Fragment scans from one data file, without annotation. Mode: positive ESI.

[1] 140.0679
54.947   100, 83.931   88, 51.941   28,
98.935   14, 95.973   14, 67.934   14,
81.054   8, 49.945   8, 53.937   7,
98.960   7

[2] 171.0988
97.939   100, 122.969   97, 120.951   47,
52.948   42, 53.948   34, 138.965   31,
83.931   28, 104.958   28, 94.973   27,
98.069   8

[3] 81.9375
41.040   100, 40.987   64, 53.939   61,
56.964   38, 41.064   6

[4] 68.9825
42.034   100, 42.061   5

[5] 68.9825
41.039   100, 53.938   68, 65.966   33,
41.073   5

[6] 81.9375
54.034   100, 62.963   96, 42.033   22,
62.997   6

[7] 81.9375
80.049   100, 49.945   98, 55.040   41,
41.038   9

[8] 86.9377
69.933   100, 70.942   60, 42.966   21,
86.936   11, 56.940   6, 58.061   2

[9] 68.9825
40.388   100, 41.038   43

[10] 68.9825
42.033   100, 41.038   71, 68.982   6,
41.125   4

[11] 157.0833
96.938   100, 52.948   77, 77.038   35,
67.937   29, 130.061   26, 84.930   26,
92.966   24, 108.951   23, 56.964   17,
56.941   16

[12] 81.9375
40.988   100, 42.034   71, 79.053   30,
49.946   20, 67.043   10, 41.014   6

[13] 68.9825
42.035   100, 55.934   14, 41.040   11

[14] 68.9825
42.035   100, 65.964   36, 41.020   5

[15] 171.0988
120.953   100, 94.975   91, 122.968   82,
95.969   70, 96.937   63, 52.948   60,
97.936   58, 79.952   57, 93.967   45,
54.946   44

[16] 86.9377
56.942   100, 43.043   94, 69.933   75,
70.942   65, 42.965   64, 44.050   47,
53.938   40, 55.935   38, 54.931   8,
43.072   4

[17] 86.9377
69.934   100, 70.942   49, 45.035   26,
71.952   12, 40.970   12, 44.049   11,
57.934   9, 58.061   8, 55.934   5

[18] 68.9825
42.033   100, 41.091   11

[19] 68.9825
49.988   100, 41.039   45, 42.956   31,
52.940   31, 54.948   30, 41.964   22,
41.053   6

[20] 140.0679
83.930   100, 54.947   84, 96.078   42,
81.056   27, 95.973   23, 98.936   17,
52.992   14, 121.951   13, 57.932   9,
81.938   8

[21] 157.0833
96.938   100, 52.948   92, 83.931   81,
94.945   40, 139.037   35, 111.039   35,
84.964   27, 41.039   25, 92.965   23,
97.027   22

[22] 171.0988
80.950   100, 97.938   86, 53.947   86,
104.957   73, 122.987   61, 96.936   54,
48.986   47, 94.974   46, 115.053   44,
56.964   42

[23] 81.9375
66.043   100, 40.987   45, 54.036   40,
67.040   40, 66.070   5

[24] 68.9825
42.034   100, 62.483   53, 52.941   30,
42.060   3

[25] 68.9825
41.039   100, 65.964   36, 42.033   22,
55.934   19, 68.983   5, 41.062   5

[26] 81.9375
41.039   100, 41.066   3

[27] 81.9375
41.039   100, 60.988   42

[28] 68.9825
42.034   100, 41.038   8, 42.062   4,
41.151   3

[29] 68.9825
47.509   100, 40.987   78, 40.494   43,
41.038   31, 65.965   21, 47.536   6,
47.553   3

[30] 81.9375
53.037   100, 54.946   25, 41.038   11,
53.069   4

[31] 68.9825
41.493   100, 41.039   24, 65.965   16,
41.509   14

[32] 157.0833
52.948   100, 51.940   74, 142.030   36,
96.937   35, 69.021   27, 84.936   24,
83.930   22, 56.943   18, 57.934   16,
70.066   14

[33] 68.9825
41.038   100, 40.494   77, 52.940   63,
65.963   34, 41.122   14

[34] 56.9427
56.942   100, 44.997   5

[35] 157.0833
83.929   100, 96.936   51, 82.959   42,
126.961   39, 80.951   36, 97.947   33,
72.987   32, 92.964   25, 52.948   23,
55.017   19

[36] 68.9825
65.964   100, 42.034   24

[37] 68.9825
42.034   100, 42.041   93, 41.038   47,
40.495   31, 42.132   17, 41.154   6

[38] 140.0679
83.931   100, 96.079   57, 54.947   46,
81.054   33, 67.935   21, 68.942   20,
98.936   19, 140.067   15, 57.936   11,
96.927   10

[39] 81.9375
54.041   100, 80.058   39, 79.939   16,
54.055   14, 78.940   10, 54.070   4

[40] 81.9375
55.935   100

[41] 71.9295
44.050   100, 57.059   65, 55.934   46,
71.931   40, 43.055   32, 55.054   30,
55.957   29, 70.066   14, 53.939   12,
42.034   11

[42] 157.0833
96.938   100, 52.947   69, 56.964   38,
83.929   33, 108.951   24, 44.014   19,
68.942   19, 55.935   16, 51.940   16,
92.964   15

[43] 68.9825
42.123   100

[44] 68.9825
50.176   100, 42.035   79

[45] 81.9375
40.987   100

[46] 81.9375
80.049   100, 40.986   29, 55.038   21

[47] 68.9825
42.035   100, 41.021   49, 41.039   36,
40.494   14, 42.060   5

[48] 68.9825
42.034   100, 41.040   21, 68.985   2

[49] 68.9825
41.038   100, 41.023   19, 41.341   7,
41.064   4

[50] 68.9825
42.035   100, 52.940   28, 42.060   2

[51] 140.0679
83.931   100, 54.947   100, 96.077   19,
51.941   15, 53.947   15, 81.048   10,
70.940   8, 68.943   6, 57.935   6,
70.063   5

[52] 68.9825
42.035   100, 40.494   42

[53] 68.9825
42.034   100, 41.038   58, 41.092   32,
40.011   2

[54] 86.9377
69.934   100, 70.942   99, 42.967   34,
41.039   29, 86.937   23, 40.970   14,
56.942   13, 69.959   4

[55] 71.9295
44.051   100, 57.057   91, 42.034   29,
71.930   28, 56.051   24, 44.013   15,
70.064   14, 55.958   10, 55.935   10,
55.053   7

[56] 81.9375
55.017   100, 56.964   76, 67.041   68,
81.938   22, 55.051   4

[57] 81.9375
53.040   100, 54.042   55, 81.936   11,
53.067   6

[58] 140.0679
54.947   100, 83.930   76, 96.078   30,
57.934   26, 51.942   18, 62.981   15,
95.971   12, 104.958   11, 99.934   10,
53.001   8

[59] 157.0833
52.948   100, 96.938   84, 57.033   36,
56.964   26, 75.026   23, 94.944   21,
66.984   20, 83.928   16, 106.953   15,
108.949   11

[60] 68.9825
41.036   100, 52.940   59, 41.026   44

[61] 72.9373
72.937   100, 55.935   76, 44.992   11,
45.034   4, 57.059   2, 45.052   2,
56.964   2

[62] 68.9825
42.034   100, 53.939   4

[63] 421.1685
421.167   100, 363.160   15, 364.216   13,
251.168   5, 70.066   5, 353.681   3,
334.190   3, 364.705   2, 364.166   2,
339.185   1

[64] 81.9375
56.012   100, 79.939   83, 49.945   51,
49.957   12, 67.039   7

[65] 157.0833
52.948   100, 96.937   56, 94.943   36,
83.928   34, 69.046   28, 92.965   24,
77.041   23, 97.935   21, 97.063   19,
138.949   12

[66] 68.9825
42.035   100, 41.039   85, 57.682   5,
42.069   2

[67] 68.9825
42.033   100, 65.966   79, 55.934   58,
40.492   50, 43.054   29, 55.955   4,
42.058   2

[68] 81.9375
53.035   100, 79.055   66

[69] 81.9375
65.038   100, 54.946   99, 56.966   32,
80.048   27, 65.066   6, 65.081   4,
54.978   3

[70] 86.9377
69.933   100, 55.934   15, 53.939   9,
57.931   6, 56.942   5, 69.966   4,
41.047   3

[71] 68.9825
41.038   100, 40.494   92

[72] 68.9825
41.039   100, 42.034   46, 42.110   13,
59.689   4, 41.252   4, 41.071   3

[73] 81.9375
52.939   100, 67.043   28

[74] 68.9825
42.034   100, 41.002   37, 42.958   17,
42.062   4

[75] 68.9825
42.035   100, 41.039   90, 53.939   60

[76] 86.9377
69.935   100, 42.986   30, 53.940   21,
42.966   19, 70.941   17, 45.053   13,
45.034   13, 43.053   12, 70.066   10,
58.940   4

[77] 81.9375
49.946   100, 55.056   54, 54.945   50,
54.034   14, 49.973   4

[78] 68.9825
42.034   100, 41.039   67, 41.023   62,
66.075   14, 41.060   5

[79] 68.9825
40.987   100, 42.033   60

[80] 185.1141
127.053   100, 67.944   85, 99.965   78,
113.058   69, 84.959   68, 61.037   65,
83.930   64, 106.976   57, 167.140   51,
174.898   34

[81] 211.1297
164.958   100, 164.938   78, 178.920   64,
55.018   57, 93.973   54, 192.868   49,
130.897   49, 62.929   47, 183.851   34,
151.894   30

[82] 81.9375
54.945   100, 79.942   55

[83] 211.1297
211.130   100, 151.867   53, 182.914   42,
70.065   34, 151.075   34, 120.955   31,
174.956   29, 167.905   22, 106.072   14,
62.929   9

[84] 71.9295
44.049   100, 42.034   76, 55.936   71,
55.957   66, 57.058   62, 56.050   47,
71.930   37, 43.041   30, 55.052   14,
40.087   6

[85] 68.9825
42.034   100, 41.038   67

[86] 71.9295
44.050   100, 42.034   50, 71.929   26,
55.958   17, 55.054   13, 57.057   10,
56.049   9, 44.013   8, 70.064   6,
55.934   5

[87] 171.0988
94.975   100, 97.940   83, 93.972   72,
96.936   60, 53.948   57, 82.961   54,
150.920   47, 52.948   44, 124.952   40,
79.053   29

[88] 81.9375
41.039   100, 67.041   83, 42.042   48,
81.936   16, 42.055   9, 41.061   5,
67.074   3

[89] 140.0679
54.947   100, 83.930   65, 95.973   25,
96.078   16, 67.936   12, 140.066   10,
81.937   9, 122.943   7, 81.053   6,
51.940   5

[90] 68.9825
42.035   100, 52.939   43, 41.038   40,
40.494   35, 41.136   7

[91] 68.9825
65.965   100, 41.021   71, 47.374   36,
42.033   35, 65.988   11, 42.209   9,
42.456   3

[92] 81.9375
81.936   100, 40.988   15

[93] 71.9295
44.050   100, 42.035   60, 56.050   45,
71.930   42, 57.058   36, 55.935   34,
55.957   20, 44.014   11, 55.054   10,
70.063   6

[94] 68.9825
42.035   100, 65.963   51, 41.038   17,
62.246   6

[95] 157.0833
96.938   100, 55.019   53, 51.939   47,
52.948   41, 94.943   39, 84.934   33,
83.931   25, 70.014   22, 111.909   21,
67.001   19

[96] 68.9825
40.494   100, 42.033   63, 68.982   5,
40.527   4

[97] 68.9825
52.940   100, 65.967   53

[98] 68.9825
42.034   100, 52.940   9, 41.038   3

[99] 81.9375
41.039   100, 55.934   38, 49.946   19,
55.963   2

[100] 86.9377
69.934   100, 70.942   57, 56.943   36,
44.013   25, 42.966   19, 53.939   11,
86.935   5

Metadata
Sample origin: Homo sapiens
Instrument: 6545 Q-TOF LC/MS
Study: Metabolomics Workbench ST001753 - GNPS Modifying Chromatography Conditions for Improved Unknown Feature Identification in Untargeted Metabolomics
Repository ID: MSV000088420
